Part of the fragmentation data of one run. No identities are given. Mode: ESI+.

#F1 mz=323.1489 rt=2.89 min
98.978(6), 105.034(11), 129.072(5), 135.081(6), 137.058(7), 153.058(5), 181.049(6), 215.021(6), 305.137(11), 307.156(6), 321.147(9), 323.148(100)

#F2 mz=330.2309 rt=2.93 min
105.034(27), 116.108(11), 123.046(2), 123.117(3), 137.060(3), 149.061(100), 150.063(8), 163.075(3), 330.228(3)

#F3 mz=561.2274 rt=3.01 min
213.044(12), 231.055(37), 232.060(3), 249.066(79), 250.070(7), 267.078(3), 337.108(11), 387.136(100), 388.138(18), 389.143(4), 405.148(5)

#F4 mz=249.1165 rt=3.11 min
115.055(19), 116.062(18), 128.063(44), 129.071(77), 131.086(45), 141.071(51), 142.078(25), 144.058(46), 145.065(31), 146.072(17), 156.058(17), 157.066(52), 158.073(22), 159.082(100), 161.061(22), 161.097(21), 169.072(17), 170.074(44), 171.081(30), 172.053(20), 173.060(22), 175.076(17), 187.076(43), 189.055(28), 189.092(19), 203.071(47), 204.079(54), 249.113(51)

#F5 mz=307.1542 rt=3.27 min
81.074(9), 116.105(7), 133.104(6), 158.998(6), 160.077(6), 167.041(6), 167.070(9), 181.051(23), 193.058(5), 202.109(10), 211.073(6), 215.026(8), 216.130(6), 237.032(7), 249.033(5), 249.116(9), 305.137(7), 307.154(100)

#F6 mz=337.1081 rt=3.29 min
98.977(30), 110.977(7), 116.989(8), 128.987(13), 134.997(11), 149.060(8), 151.041(10), 153.056(9), 159.001(10), 159.080(18), 167.072(40), 170.997(12), 177.010(7), 181.054(9), 181.088(13), 187.076(27), 215.044(7), 219.062(8), 219.104(11), 229.039(7), 232.029(8), 239.079(7), 248.080(7), 249.114(48), 257.087(7), 335.153(19), 335.183(17), 337.106(100)

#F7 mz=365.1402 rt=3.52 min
105.036(19), 109.069(13), 123.082(11), 135.116(7), 137.060(15), 145.106(7), 147.038(10), 153.093(7), 157.127(9), 159.080(8), 163.076(13), 211.099(16), 225.112(10), 227.062(9), 245.072(20), 251.126(9), 263.083(25), 267.057(7), 271.096(8), 321.168(12), 347.187(23), 349.170(15), 349.208(23), 350.209(10), 362.698(10), 363.149(17), 363.180(31), 365.144(100)

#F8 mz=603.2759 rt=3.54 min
181.051(2), 227.061(6), 245.072(25), 246.075(2), 263.082(59), 264.086(6), 281.093(4), 415.169(100), 416.172(19), 417.173(4), 433.179(5)

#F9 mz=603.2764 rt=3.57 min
151.041(3), 167.073(5), 181.051(15), 207.068(3), 227.062(11), 245.071(26), 246.074(4), 255.089(3), 263.082(76), 264.083(6), 265.144(10), 266.077(3), 267.162(3), 281.093(3), 291.123(8), 305.142(3), 307.154(19), 319.116(3), 319.155(3), 321.169(5), 323.148(4), 323.182(3), 337.107(10), 365.142(12), 415.169(100), 416.173(19), 417.171(5), 433.179(6)

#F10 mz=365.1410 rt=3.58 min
95.050(9), 97.066(8), 99.046(10), 105.035(26), 109.068(14), 109.101(8), 111.080(10), 123.079(10), 125.061(8), 135.081(10), 137.061(29), 138.063(7), 139.113(8), 151.112(7), 163.075(9), 167.072(11), 191.070(9), 197.016(7), 215.027(8), 245.073(10), 251.129(8), 263.085(16), 267.064(10), 346.199(7), 349.163(14), 349.201(22), 363.176(18), 365.143(100)

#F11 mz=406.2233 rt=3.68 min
89.062(11), 95.050(6), 99.045(9), 105.035(22), 109.067(6), 133.088(10), 149.062(33), 179.074(8), 181.045(7), 195.084(6), 196.088(8), 211.099(6), 215.024(15), 218.095(7), 225.071(10), 230.074(9), 233.078(14), 257.052(8), 267.058(13), 277.098(10), 284.147(8), 285.067(19), 293.110(7), 321.127(7), 389.196(9), 391.213(18), 403.713(18), 406.223(100)

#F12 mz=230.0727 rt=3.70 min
77.041(8), 95.051(13), 100.993(3), 105.036(100), 106.039(8), 117.003(3), 119.003(4), 145.019(3), 149.061(59), 150.064(6), 160.993(15), 163.030(5), 179.004(32), 180.007(2), 181.040(3), 197.014(55), 198.017(3), 215.025(84), 216.029(6)

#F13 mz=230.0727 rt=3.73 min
77.041(8), 95.051(12), 105.035(100), 106.039(9), 117.004(3), 119.003(3), 137.013(2), 145.019(3), 149.061(52), 150.065(7), 160.993(16), 163.029(5), 179.003(33), 180.008(3), 181.041(4), 197.014(58), 198.017(3), 215.025(83), 216.028(6)

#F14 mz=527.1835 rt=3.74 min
140.048(2), 153.056(9), 154.063(3), 155.071(4), 181.051(100), 182.055(11), 185.083(22), 186.087(2), 199.062(4), 325.096(6), 343.106(2)

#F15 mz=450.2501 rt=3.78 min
89.062(10), 105.036(5), 121.032(2), 133.087(7), 144.079(3), 149.060(4), 151.041(2), 153.091(2), 177.113(4), 181.050(3), 196.087(3), 207.058(4), 215.025(3), 218.102(3), 233.080(5), 234.079(2), 240.116(2), 247.088(3), 251.082(3), 277.099(6), 285.067(3), 301.099(2), 425.231(5), 425.732(3), 447.242(39), 447.744(24), 448.242(9), 450.251(100)

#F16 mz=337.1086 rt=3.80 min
105.035(100), 106.038(8), 109.068(9), 123.084(11), 133.105(7), 147.082(7), 149.061(22), 149.097(7), 160.992(12), 163.029(24), 179.002(23), 181.045(24), 197.014(53), 207.055(10), 215.025(96), 230.072(77), 232.068(9), 233.035(9), 249.046(10), 267.056(36), 268.063(8), 271.060(8), 285.067(74), 286.068(10), 318.214(10), 319.193(7), 335.185(26), 337.110(76)

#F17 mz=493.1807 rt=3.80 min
151.041(11), 179.002(2), 181.050(7), 185.081(4), 191.110(2), 215.025(4), 233.079(5), 255.101(2), 257.109(5), 267.056(5), 267.121(3), 267.161(2), 273.101(2), 275.120(3), 281.138(5), 281.176(8), 283.087(22), 283.156(8), 284.092(2), 285.067(8), 301.099(100), 302.103(15), 303.034(3), 303.100(2), 319.066(2), 319.109(26), 320.114(4), 493.183(4)

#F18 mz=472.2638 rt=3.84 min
89.060(7), 105.034(3), 133.088(13), 144.079(5), 149.060(4), 151.039(4), 177.113(8), 181.048(6), 197.013(3), 215.025(8), 233.080(28), 245.065(3), 251.083(3), 261.112(9), 262.122(3), 263.089(3), 263.126(8), 265.112(3), 265.143(14), 267.060(3), 267.161(3), 277.099(3), 283.030(3), 285.067(7), 469.257(29), 469.756(17), 470.256(10), 472.264(100)

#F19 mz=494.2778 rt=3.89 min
89.062(10), 105.035(2), 133.088(13), 144.079(3), 149.060(3), 177.116(4), 181.048(4), 215.025(5), 233.078(5), 240.114(4), 263.083(3), 267.056(7), 267.159(3), 269.108(3), 277.101(3), 281.137(4), 281.179(4), 283.092(3), 283.154(5), 285.067(12), 301.099(7), 303.033(6), 319.110(3), 469.260(4), 491.269(23), 491.770(9), 492.271(5), 494.277(100)

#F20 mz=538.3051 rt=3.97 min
89.062(15), 102.069(3), 124.081(3), 133.088(19), 144.076(2), 149.061(4), 155.101(3), 166.090(3), 177.113(6), 181.051(4), 259.085(3), 267.164(3), 277.100(4), 281.174(2), 285.063(2), 325.135(4), 325.162(4), 333.177(2), 337.109(10), 337.171(3), 338.112(2), 355.109(2), 365.144(2), 443.200(3), 535.294(18), 535.798(8), 536.300(6), 538.305(100)

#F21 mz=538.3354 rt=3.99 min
73.031(18), 80.057(16), 87.047(11), 89.062(81), 90.064(7), 102.069(36), 124.083(33), 133.087(100), 142.092(6), 146.097(13), 149.061(7), 151.041(7), 155.102(15), 177.114(34), 181.050(10), 233.080(7), 259.089(7), 261.100(10), 277.098(7), 325.129(10), 333.138(6), 337.109(27), 337.164(6), 338.114(6), 349.165(6), 365.138(6), 535.292(19), 536.291(12)

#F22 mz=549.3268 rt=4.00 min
87.046(2), 89.062(14), 133.088(17), 144.078(4), 155.101(3), 166.091(3), 177.114(10), 181.052(5), 221.140(3), 233.082(15), 337.109(100), 338.113(17), 339.118(3), 365.140(4)

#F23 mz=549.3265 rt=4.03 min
89.061(3), 181.052(4), 233.081(11), 249.149(2), 337.109(100), 338.112(22), 339.116(4), 365.139(2)

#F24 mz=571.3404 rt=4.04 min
80.057(6), 87.046(11), 89.061(51), 124.087(7), 133.087(100), 134.091(7), 144.077(26), 146.098(12), 149.061(8), 155.103(11), 166.092(20), 177.113(42), 178.116(6), 181.052(9), 184.075(10), 188.107(7), 221.139(16), 233.079(17), 285.073(14), 287.064(11), 337.110(16), 361.167(9), 363.181(11), 365.140(78), 381.047(7), 385.190(7), 568.340(8), 569.321(13)

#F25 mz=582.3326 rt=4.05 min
89.062(8), 102.069(2), 124.081(2), 133.086(11), 144.080(2), 155.102(1), 166.092(2), 167.071(2), 177.113(8), 181.054(2), 209.084(2), 221.141(3), 241.080(2), 265.144(2), 267.124(2), 267.161(8), 277.104(2), 303.119(1), 337.109(10), 338.114(3), 339.120(2), 371.112(2), 579.251(1), 579.324(13), 579.828(6), 580.224(1), 580.330(6), 582.332(100)

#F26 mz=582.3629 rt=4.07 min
73.031(12), 80.056(9), 87.047(5), 89.062(63), 90.064(5), 102.070(24), 124.082(29), 131.072(4), 133.087(100), 134.089(5), 146.095(9), 149.062(4), 155.102(9), 166.091(6), 167.071(5), 177.114(38), 181.052(4), 221.141(5), 233.080(5), 263.084(4), 265.145(4), 267.159(31), 268.158(7), 337.110(31), 338.112(6), 373.129(4), 579.325(8), 580.332(5)

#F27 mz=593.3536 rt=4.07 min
87.046(11), 89.061(65), 102.070(6), 123.043(6), 124.081(9), 131.072(7), 133.087(100), 134.091(9), 144.079(18), 155.104(7), 166.094(10), 177.114(44), 181.049(9), 188.106(11), 221.143(10), 233.082(6), 277.098(6), 283.157(6), 285.069(7), 335.186(7), 337.111(13), 349.197(6), 365.138(8), 381.190(11), 383.187(6), 383.210(9), 591.252(6), 591.328(6)

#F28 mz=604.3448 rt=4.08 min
87.047(2), 89.062(6), 102.070(1), 124.081(2), 133.087(12), 144.077(6), 151.041(2), 166.091(2), 177.115(5), 188.104(2), 221.139(3), 233.084(2), 289.146(2), 291.127(2), 291.157(4), 293.176(2), 303.115(1), 337.107(6), 337.200(1), 349.204(3), 365.141(3), 391.181(3), 395.210(2), 409.062(2), 601.340(14), 601.837(5), 602.341(3), 604.345(100)

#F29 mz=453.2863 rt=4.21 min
89.062(7), 123.084(4), 133.090(3), 137.096(3), 149.060(6), 163.078(5), 167.107(4), 191.107(4), 203.098(4), 215.129(3), 233.076(5), 245.071(4), 247.092(8), 265.099(3), 285.070(4), 299.117(4), 335.152(5), 335.188(4), 393.231(6), 433.219(4), 433.264(12), 434.265(3), 435.280(5), 437.221(4), 450.223(5), 450.258(10), 451.271(100), 453.288(68)

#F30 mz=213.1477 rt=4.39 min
77.041(5), 95.051(14), 105.035(100), 106.038(10), 149.061(45), 150.065(6)

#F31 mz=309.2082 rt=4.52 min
105.036(35), 105.071(10), 107.088(18), 109.066(11), 109.103(12), 123.082(12), 125.061(11), 125.098(13), 131.083(9), 135.080(11), 137.061(8), 137.097(12), 145.103(14), 147.117(15), 149.058(8), 149.099(9), 151.112(12), 163.077(11), 163.114(9), 179.002(12), 197.012(29), 215.024(28), 229.029(9), 262.219(12), 290.214(39), 291.215(11), 307.191(68), 309.206(100)

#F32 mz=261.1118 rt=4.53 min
77.043(2), 95.050(4), 105.035(21), 106.038(5), 112.992(2), 151.030(4), 160.993(6), 161.996(3), 163.079(3), 179.003(17), 180.006(5), 182.990(2), 191.060(2), 194.023(2), 197.014(26), 198.016(10), 199.013(3), 201.007(4), 211.029(4), 215.023(43), 216.028(15), 217.022(4), 219.018(5), 220.022(2), 229.039(2), 233.034(3), 234.037(2), 261.112(100)

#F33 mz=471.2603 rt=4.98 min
95.086(4), 97.103(5), 105.034(5), 107.085(4), 111.045(6), 125.095(10), 131.087(5), 135.117(7), 153.091(8), 153.129(6), 163.114(10), 181.121(16), 189.113(5), 191.108(7), 209.117(5), 215.025(5), 227.125(14), 233.079(32), 245.075(6), 259.096(4), 261.072(6), 261.109(100), 262.112(15), 263.078(6), 283.152(4), 301.097(5), 469.243(9), 469.285(4)

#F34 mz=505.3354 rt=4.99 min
105.032(3), 111.081(3), 125.098(7), 143.086(3), 143.106(3), 149.059(4), 153.090(4), 171.108(2), 181.123(3), 189.093(3), 189.114(2), 191.106(5), 227.127(13), 233.079(12), 245.139(5), 261.109(8), 262.114(4), 265.143(5), 267.156(5), 283.155(4), 285.067(3), 293.174(2), 297.172(3), 367.182(3), 453.249(3), 503.232(4), 503.294(12), 505.335(100)

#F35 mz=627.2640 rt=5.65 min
125.094(5), 189.112(5), 213.108(20), 227.125(51), 228.126(5), 231.053(7), 245.066(10), 249.061(10), 261.106(4), 263.075(17), 279.229(3), 301.094(10), 319.105(4), 337.099(5), 401.146(9), 439.161(48), 440.167(8), 453.175(26), 454.178(7), 457.171(45), 458.173(8), 471.183(10), 624.029(48), 624.312(5), 625.029(8), 625.240(5), 625.314(10), 627.264(100)

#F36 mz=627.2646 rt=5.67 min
133.086(6), 189.110(5), 209.077(7), 213.109(10), 227.125(28), 228.130(5), 263.078(8), 301.091(5), 337.105(5), 401.140(5), 407.052(6), 435.197(8), 436.203(14), 437.206(5), 438.214(8), 439.160(17), 439.216(5), 453.178(6), 455.190(5), 457.168(16), 471.193(6), 542.009(7), 623.300(13), 624.029(81), 624.302(100), 625.029(15), 625.309(33), 627.266(46)

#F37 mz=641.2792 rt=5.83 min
125.094(4), 137.096(2), 149.058(2), 171.099(3), 189.111(3), 213.109(4), 227.058(2), 227.124(55), 228.127(7), 245.068(10), 263.076(23), 264.079(3), 283.085(2), 295.224(3), 301.094(10), 319.099(4), 337.099(3), 397.147(4), 415.160(11), 416.162(4), 453.174(84), 454.179(23), 455.176(4), 471.186(38), 472.188(8), 638.358(2), 639.351(4), 641.278(100)

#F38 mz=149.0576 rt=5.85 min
77.039(25), 95.049(46), 105.034(100), 106.037(8), 149.057(18)

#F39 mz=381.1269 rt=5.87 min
105.032(7), 133.098(4), 135.118(6), 147.113(4), 149.003(4), 176.992(7), 195.003(18), 197.008(5), 259.093(6), 379.236(7), 381.126(100)

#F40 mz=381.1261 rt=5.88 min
105.032(8), 123.081(5), 149.058(6), 176.992(6), 179.098(5), 195.003(11), 215.019(5), 259.083(6), 355.171(5), 379.233(6), 381.127(100)

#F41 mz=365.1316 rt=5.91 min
95.050(6), 105.032(10), 105.067(9), 133.101(5), 151.109(10), 152.991(35), 162.975(16), 163.072(7), 175.106(5), 177.127(6), 180.989(23), 197.009(8), 198.997(6), 215.023(6), 218.090(5), 231.050(7), 243.094(6), 249.059(14), 249.144(28), 250.146(9), 267.052(8), 317.157(10), 363.115(6), 363.208(17), 365.131(100)

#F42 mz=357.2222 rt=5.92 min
83.086(18), 91.049(7), 95.049(6), 95.084(7), 105.032(60), 107.048(5), 107.079(5), 109.063(6), 111.079(5), 121.027(100), 122.030(8), 123.079(4), 127.110(8), 133.061(5), 133.101(5), 139.074(4), 149.055(7), 157.084(7), 161.052(4), 163.074(75), 164.076(9), 175.092(4), 179.067(42), 183.113(5), 215.017(5), 340.284(7), 355.277(8), 357.224(9)

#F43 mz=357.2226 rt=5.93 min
81.070(8), 95.086(4), 105.033(79), 105.068(5), 111.080(11), 121.027(57), 121.064(4), 122.027(5), 127.111(8), 133.066(7), 149.056(5), 157.083(6), 161.057(7), 163.074(100), 163.148(5), 179.067(59), 201.149(5), 247.081(4), 355.276(18)

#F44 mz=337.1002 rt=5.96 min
105.032(3), 105.068(4), 107.085(3), 133.063(6), 145.099(3), 151.074(4), 197.009(3), 259.165(6), 335.180(7), 335.212(15), 337.101(100)

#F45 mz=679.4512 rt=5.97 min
149.058(5), 337.100(71), 338.103(14), 363.115(4), 363.211(4), 365.131(100), 365.188(10), 365.225(20), 366.134(21), 366.190(2), 366.229(7), 367.139(3), 367.205(17), 368.209(3), 677.432(5), 679.454(60)

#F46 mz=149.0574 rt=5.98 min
77.039(23), 95.048(31), 96.052(2), 105.034(100), 106.037(10), 149.057(18)

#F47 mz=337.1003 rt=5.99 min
77.040(1), 95.048(2), 105.033(30), 106.036(7), 149.058(22), 150.061(7), 151.062(1), 160.989(3), 178.998(6), 180.002(2), 197.009(11), 198.012(3), 201.001(1), 215.019(18), 216.023(4), 217.012(1), 219.012(2), 233.027(1), 267.051(1), 285.061(2), 286.064(1), 337.100(100)

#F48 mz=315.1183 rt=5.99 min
105.032(43), 106.036(3), 149.058(100), 150.061(10)

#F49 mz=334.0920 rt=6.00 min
105.032(33), 106.036(2), 149.058(100), 150.061(11), 178.999(2), 197.009(4), 215.020(6)

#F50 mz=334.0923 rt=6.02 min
105.033(32), 106.036(2), 149.058(100), 150.061(11), 178.999(2), 197.009(4), 215.020(6)

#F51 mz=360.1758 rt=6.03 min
105.032(24), 106.036(2), 149.057(100), 150.061(10)

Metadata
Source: Homo sapiens
MS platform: maXis
Preparation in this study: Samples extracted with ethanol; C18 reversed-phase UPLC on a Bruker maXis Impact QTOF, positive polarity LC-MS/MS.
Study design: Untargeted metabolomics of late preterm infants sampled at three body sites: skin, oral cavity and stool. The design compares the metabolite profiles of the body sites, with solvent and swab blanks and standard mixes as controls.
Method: C18 RP-UPLC maXis Impact positive mode
Clinical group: healthy late preterm infant
Material: oral cavity swab
MassIVE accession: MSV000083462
